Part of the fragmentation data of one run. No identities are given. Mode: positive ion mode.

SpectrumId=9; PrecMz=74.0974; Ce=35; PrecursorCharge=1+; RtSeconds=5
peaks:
    (74.0610;2)
    (74.0973;100)
    (74.1164;1)
$$$$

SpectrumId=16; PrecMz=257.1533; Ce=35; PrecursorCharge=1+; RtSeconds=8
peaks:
    (90.0920;2)
    (123.0116;1)
    (194.1193;1)
    (194.1366;1)
    (212.0112;1)
    (212.0958;100)
$$$$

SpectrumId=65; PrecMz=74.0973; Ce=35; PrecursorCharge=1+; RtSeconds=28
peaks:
    (52.9359;1)
    (54.8171;1)
    (68.9133;1)
    (74.0974;100)
$$$$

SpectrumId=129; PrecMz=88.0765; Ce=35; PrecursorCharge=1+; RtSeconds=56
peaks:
    (70.0660;23)
    (88.0765;100)
$$$$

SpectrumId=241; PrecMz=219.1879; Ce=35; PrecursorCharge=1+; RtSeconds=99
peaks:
    (219.0955;1)
    (219.1536;1)
    (219.1880;100)
    (219.2324;1)
    (219.2686;1)
$$$$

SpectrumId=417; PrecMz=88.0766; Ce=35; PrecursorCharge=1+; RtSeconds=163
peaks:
    (51.9511;11)
    (72.0818;100)
    (76.0855;12)
$$$$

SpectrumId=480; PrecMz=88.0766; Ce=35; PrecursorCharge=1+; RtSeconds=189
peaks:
    (65.8983;13)
    (65.9694;12)
    (72.0465;13)
    (72.0816;100)
$$$$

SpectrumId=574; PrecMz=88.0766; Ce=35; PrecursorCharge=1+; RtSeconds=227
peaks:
    (69.3815;14)
    (72.0818;100)
$$$$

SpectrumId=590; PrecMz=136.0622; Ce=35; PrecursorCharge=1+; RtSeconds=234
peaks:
    (119.0360;1)
    (136.0624;100)
$$$$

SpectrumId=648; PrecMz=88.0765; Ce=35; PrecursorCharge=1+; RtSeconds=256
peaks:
    (65.4751;16)
    (72.0817;100)
    (84.0865;18)
$$$$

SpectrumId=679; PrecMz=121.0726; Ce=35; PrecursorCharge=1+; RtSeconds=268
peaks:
    (61.0409;19)
    (89.9924;14)
    (100.0251;100)
    (118.0355;95)
$$$$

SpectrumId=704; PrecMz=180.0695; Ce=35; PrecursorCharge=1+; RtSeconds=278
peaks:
    (54.2240;49)
    (61.6630;59)
    (69.2166;50)
    (90.4410;55)
    (102.2535;52)
    (109.7343;55)
    (123.6229;50)
    (124.0242;81)
    (137.0357;67)
    (137.0466;100)
$$$$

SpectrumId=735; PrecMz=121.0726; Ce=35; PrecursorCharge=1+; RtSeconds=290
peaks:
    (51.1879;8)
    (61.0404;13)
    (65.5133;11)
    (91.2867;20)
    (100.0251;86)
    (118.0355;100)
$$$$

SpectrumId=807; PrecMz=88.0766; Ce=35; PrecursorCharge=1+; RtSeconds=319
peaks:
    (52.2918;13)
    (52.5782;13)
    (53.1863;13)
    (56.5141;13)
    (57.6570;14)
    (69.9070;13)
    (70.1433;16)
    (70.8436;14)
    (72.0817;100)
    (75.0756;15)
$$$$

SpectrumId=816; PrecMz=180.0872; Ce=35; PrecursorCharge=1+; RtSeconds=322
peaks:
    (59.0505;48)
    (89.9905;56)
    (99.0451;92)
    (117.0554;100)
$$$$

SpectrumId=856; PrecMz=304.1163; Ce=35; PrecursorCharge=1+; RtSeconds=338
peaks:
    (86.0609;21)
    (104.0400;1)
    (104.0714;100)
    (104.0993;2)
$$$$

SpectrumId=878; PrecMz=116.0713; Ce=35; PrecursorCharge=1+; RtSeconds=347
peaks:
    (70.0661;100)
    (116.0714;44)
$$$$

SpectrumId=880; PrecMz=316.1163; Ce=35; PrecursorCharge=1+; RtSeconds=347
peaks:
    (70.0661;15)
    (116.0399;2)
    (116.0714;100)
    (116.1076;1)
$$$$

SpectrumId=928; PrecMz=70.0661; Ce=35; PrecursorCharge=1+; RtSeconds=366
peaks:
    (68.0505;2)
    (70.0661;100)
$$$$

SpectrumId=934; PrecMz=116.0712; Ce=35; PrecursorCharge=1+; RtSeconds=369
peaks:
    (70.0661;100)
    (116.0713;47)
$$$$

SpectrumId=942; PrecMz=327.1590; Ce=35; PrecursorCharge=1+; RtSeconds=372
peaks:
    (90.0922;1)
    (212.0155;1)
    (212.0959;100)
    (212.1382;1)
$$$$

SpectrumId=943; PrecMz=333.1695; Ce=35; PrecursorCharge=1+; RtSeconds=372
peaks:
    (212.0161;1)
    (212.0958;100)
$$$$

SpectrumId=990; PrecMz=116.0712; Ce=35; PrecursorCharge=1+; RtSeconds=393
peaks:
    (70.0661;100)
    (116.0713;48)
$$$$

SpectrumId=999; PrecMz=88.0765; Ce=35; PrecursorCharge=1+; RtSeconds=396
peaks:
    (51.0530;13)
    (51.1283;13)
    (55.7558;13)
    (56.5037;11)
    (66.3858;13)
    (72.0816;100)
$$$$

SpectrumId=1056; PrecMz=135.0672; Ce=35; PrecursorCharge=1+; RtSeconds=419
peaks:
    (51.5757;60)
    (91.0554;94)
    (119.0504;100)
$$$$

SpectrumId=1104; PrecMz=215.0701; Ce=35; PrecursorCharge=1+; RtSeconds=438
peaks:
    (90.0336;2)
    (90.0558;100)
    (108.0121;1)
    (126.0226;20)
$$$$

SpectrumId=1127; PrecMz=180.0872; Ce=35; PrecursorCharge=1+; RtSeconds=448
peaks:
    (75.9572;68)
    (85.0295;100)
    (97.0295;83)
    (144.0668;94)
    (163.1346;78)
$$$$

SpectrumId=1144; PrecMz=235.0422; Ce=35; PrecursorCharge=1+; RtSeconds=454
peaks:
    (92.0173;17)
    (109.9975;2)
    (110.0278;100)
    (110.0612;2)
$$$$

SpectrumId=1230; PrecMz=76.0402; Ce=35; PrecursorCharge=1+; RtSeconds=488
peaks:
    (52.3457;4)
    (58.0663;5)
    (72.3388;4)
    (72.7768;5)
    (76.0403;100)
$$$$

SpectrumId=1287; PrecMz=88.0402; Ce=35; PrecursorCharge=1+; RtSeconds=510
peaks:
    (65.4801;13)
    (72.0818;100)
    (73.1063;12)
    (74.5164;15)
    (78.4590;13)
$$$$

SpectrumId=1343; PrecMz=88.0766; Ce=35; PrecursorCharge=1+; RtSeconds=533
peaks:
    (64.7628;11)
    (67.3887;11)
    (71.3074;11)
    (72.0817;100)
    (72.1636;11)
    (73.0659;41)
    (79.7444;12)
    (80.0386;12)
$$$$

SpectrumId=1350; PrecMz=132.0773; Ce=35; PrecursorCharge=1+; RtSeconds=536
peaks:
    (86.0521;14)
    (86.0609;22)
    (86.0975;47)
    (90.0558;100)
    (132.0775;91)
$$$$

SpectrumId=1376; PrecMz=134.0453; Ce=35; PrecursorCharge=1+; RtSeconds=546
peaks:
    (50.3356;78)
    (56.1772;88)
    (77.1271;91)
    (77.9767;91)
    (78.1114;89)
    (78.1895;90)
    (83.1572;97)
    (90.1424;88)
    (100.7574;100)
$$$$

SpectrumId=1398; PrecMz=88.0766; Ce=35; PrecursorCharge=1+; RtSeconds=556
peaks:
    (61.5796;13)
    (65.2356;13)
    (72.0818;100)
$$$$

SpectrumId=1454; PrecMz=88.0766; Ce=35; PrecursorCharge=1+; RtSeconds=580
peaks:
    (52.4446;17)
    (53.8477;16)
    (56.5949;16)
    (72.0817;100)
    (72.9827;17)
$$$$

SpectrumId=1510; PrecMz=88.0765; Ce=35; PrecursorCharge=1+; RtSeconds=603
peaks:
    (72.0818;100)
    (78.3161;23)
    (84.2068;25)
    (85.0502;24)
    (85.9144;22)
$$$$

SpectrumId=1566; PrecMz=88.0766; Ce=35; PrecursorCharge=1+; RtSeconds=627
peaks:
    (50.4152;15)
    (65.1205;18)
    (68.4647;16)
    (72.0818;100)
$$$$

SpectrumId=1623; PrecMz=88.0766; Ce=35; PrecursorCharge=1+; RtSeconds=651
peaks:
    (69.3523;20)
    (72.0818;100)
    (78.5954;19)
$$$$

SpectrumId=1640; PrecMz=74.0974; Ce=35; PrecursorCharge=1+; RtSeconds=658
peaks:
    (54.4514;1)
    (57.0629;1)
    (74.0974;100)
$$$$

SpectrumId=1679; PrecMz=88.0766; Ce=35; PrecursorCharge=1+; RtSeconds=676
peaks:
    (50.7783;15)
    (57.4507;13)
    (72.0818;100)
    (73.7219;17)
    (83.4839;16)
$$$$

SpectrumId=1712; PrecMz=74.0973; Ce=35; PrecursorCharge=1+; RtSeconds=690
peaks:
    (61.8146;1)
    (67.4614;2)
    (70.8639;1)
    (74.0974;100)
$$$$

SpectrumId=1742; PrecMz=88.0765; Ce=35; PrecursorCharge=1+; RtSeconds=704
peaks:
    (62.8874;28)
    (72.0818;100)
$$$$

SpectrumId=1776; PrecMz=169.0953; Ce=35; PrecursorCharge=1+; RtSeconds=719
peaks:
    (70.9432;6)
    (128.9544;8)
    (152.0690;7)
    (169.0955;100)
$$$$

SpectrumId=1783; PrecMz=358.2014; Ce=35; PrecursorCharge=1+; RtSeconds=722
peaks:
    (212.0107;1)
    (212.0958;100)
$$$$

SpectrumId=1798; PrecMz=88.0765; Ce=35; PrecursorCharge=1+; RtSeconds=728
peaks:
    (63.1051;27)
    (72.0821;100)
$$$$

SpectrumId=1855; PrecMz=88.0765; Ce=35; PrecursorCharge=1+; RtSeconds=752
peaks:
    (53.8075;30)
    (72.0817;100)
    (78.5117;31)
    (78.5295;28)
    (79.4051;30)
$$$$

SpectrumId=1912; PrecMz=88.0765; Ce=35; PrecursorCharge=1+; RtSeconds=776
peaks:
    (51.5055;16)
    (54.3023;16)
    (59.2780;16)
    (66.9744;18)
    (72.0818;100)
$$$$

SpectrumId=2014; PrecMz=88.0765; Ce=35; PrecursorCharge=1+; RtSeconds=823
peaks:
    (58.6646;23)
    (71.5780;23)
    (72.0819;100)
    (73.0153;21)
    (85.0987;22)
$$$$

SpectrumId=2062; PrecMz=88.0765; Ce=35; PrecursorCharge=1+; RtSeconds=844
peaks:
    (51.1053;19)
    (51.4838;15)
    (53.0216;17)
    (53.6151;16)
    (61.2292;17)
    (61.5875;17)
    (65.3773;19)
    (72.0819;100)
    (79.3437;22)
    (85.0933;20)
$$$$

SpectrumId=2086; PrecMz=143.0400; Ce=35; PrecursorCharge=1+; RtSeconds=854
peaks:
    (60.0309;2)
    (69.0708;3)
    (97.0083;14)
    (98.0609;4)
    (100.1128;4)
    (102.0144;3)
    (117.0173;2)
    (120.0243;100)
    (139.1584;3)
    (143.0403;4)
$$$$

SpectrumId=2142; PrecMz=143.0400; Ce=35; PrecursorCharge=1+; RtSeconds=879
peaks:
    (54.9737;2)
    (97.0084;14)
    (98.0611;4)
    (100.1131;3)
    (102.0144;3)
    (120.0243;100)
    (124.9389;4)
    (143.0402;3)
$$$$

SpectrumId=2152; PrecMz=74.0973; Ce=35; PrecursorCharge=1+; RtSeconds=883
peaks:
    (56.9865;1)
    (57.0457;1)
    (74.0974;100)
$$$$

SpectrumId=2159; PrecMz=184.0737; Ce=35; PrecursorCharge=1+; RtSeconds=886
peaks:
    (86.0975;29)
    (132.1116;27)
    (154.0489;32)
    (184.0752;100)
$$$$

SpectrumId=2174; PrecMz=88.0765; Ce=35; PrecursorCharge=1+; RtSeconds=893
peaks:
    (53.7219;18)
    (60.9483;24)
    (72.0818;100)
    (73.0851;25)
$$$$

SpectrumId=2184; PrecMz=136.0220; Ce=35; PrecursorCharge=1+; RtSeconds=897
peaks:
    (113.1075;3)
    (136.0221;100)
$$$$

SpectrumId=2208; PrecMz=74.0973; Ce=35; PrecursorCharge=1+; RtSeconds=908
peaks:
    (65.4474;2)
    (65.8750;2)
    (71.8999;2)
    (74.0974;100)
$$$$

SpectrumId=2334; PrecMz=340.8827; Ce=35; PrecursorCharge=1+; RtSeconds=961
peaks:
    (128.9160;2)
    (128.9541;100)
    (234.9187;3)
    (252.9290;1)
$$$$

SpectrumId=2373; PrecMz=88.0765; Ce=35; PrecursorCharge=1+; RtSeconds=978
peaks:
    (52.7300;14)
    (61.9647;14)
    (63.7164;16)
    (69.8125;15)
    (72.0817;100)
    (73.0852;50)
    (73.1436;16)
    (81.1323;18)
$$$$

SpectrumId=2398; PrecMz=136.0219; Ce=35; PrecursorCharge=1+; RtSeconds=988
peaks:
    (55.6204;2)
    (69.6984;3)
    (73.2763;3)
    (73.8301;2)
    (85.9433;3)
    (87.7561;3)
    (102.2045;3)
    (105.7069;3)
    (120.5640;3)
    (136.0220;100)
$$$$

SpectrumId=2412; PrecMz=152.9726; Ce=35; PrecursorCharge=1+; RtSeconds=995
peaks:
    (68.7215;1)
    (91.2842;3)
    (91.2895;5)
    (112.9806;6)
    (128.9541;100)
    (143.3448;1)
$$$$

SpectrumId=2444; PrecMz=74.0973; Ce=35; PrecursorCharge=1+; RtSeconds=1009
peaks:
    (60.1983;1)
    (66.2046;1)
    (74.0974;100)
$$$$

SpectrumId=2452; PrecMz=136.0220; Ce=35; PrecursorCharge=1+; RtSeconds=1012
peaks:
    (76.9920;3)
    (136.0221;100)
$$$$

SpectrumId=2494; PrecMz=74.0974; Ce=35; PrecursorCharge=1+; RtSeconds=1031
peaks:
    (55.6439;2)
    (58.7095;2)
    (63.8006;2)
    (74.0974;100)
$$$$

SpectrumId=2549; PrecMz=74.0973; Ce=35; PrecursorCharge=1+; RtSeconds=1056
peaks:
    (62.2980;1)
    (62.5666;2)
    (63.1590;1)
    (68.0509;2)
    (74.0974;100)
$$$$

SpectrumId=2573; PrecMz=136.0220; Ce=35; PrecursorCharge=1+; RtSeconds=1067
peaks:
    (50.4254;3)
    (53.9834;3)
    (58.8347;3)
    (67.5309;3)
    (69.6989;3)
    (91.2883;4)
    (91.4083;4)
    (92.1462;4)
    (136.0221;100)
$$$$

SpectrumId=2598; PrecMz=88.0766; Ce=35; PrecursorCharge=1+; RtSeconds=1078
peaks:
    (56.9848;21)
    (65.0089;21)
    (72.0818;100)
    (73.0851;58)
$$$$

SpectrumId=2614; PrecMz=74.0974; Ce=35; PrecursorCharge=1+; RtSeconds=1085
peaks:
    (74.0610;33)
    (74.0974;100)
$$$$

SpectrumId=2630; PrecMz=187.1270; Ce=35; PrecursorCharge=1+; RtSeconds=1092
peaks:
    (62.9829;6)
    (83.0868;5)
    (88.0224;28)
    (128.9541;100)
    (158.1556;5)
    (160.9658;5)
    (187.1284;20)
$$$$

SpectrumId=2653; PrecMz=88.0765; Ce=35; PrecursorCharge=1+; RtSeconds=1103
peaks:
    (62.9044;3)
    (65.9637;3)
    (70.0661;19)
    (88.0766;100)
$$$$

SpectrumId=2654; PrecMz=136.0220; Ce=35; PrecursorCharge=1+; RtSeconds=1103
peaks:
    (118.8449;3)
    (132.9522;3)
    (136.0221;100)
$$$$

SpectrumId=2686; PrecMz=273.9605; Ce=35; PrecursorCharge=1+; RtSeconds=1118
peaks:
    (50.4130;23)
    (51.2119;28)
    (54.3488;28)
    (58.0423;30)
    (61.3580;27)
    (91.2886;35)
    (94.0643;29)
    (179.3698;34)
    (256.9348;100)
$$$$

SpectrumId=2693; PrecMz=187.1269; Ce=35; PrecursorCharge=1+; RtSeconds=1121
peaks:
    (62.9826;5)
    (83.0865;6)
    (88.0223;36)
    (128.9541;100)
    (129.9790;4)
    (160.9652;4)
    (187.1274;20)
$$$$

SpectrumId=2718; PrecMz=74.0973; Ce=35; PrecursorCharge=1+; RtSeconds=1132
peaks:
    (67.2973;3)
    (67.5300;2)
    (72.4908;2)
    (74.0973;100)
$$$$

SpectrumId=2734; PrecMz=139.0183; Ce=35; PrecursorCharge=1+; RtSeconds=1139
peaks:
    (56.9658;100)
    (97.9919;14)
    (135.0335;12)
$$$$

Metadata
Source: Mus musculus
Mass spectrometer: Thermo Q Exactive Orbitrap
Study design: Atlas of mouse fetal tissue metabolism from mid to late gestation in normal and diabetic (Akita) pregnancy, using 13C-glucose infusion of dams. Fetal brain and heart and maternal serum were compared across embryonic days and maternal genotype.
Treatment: 13C-glucose infusion of dam for 3 hours
Health: diabetic pregnancy (hyperglycemic)
Material: fetal heart
Genotype: Akita diabetic dam
Time: embryonic day 10
Data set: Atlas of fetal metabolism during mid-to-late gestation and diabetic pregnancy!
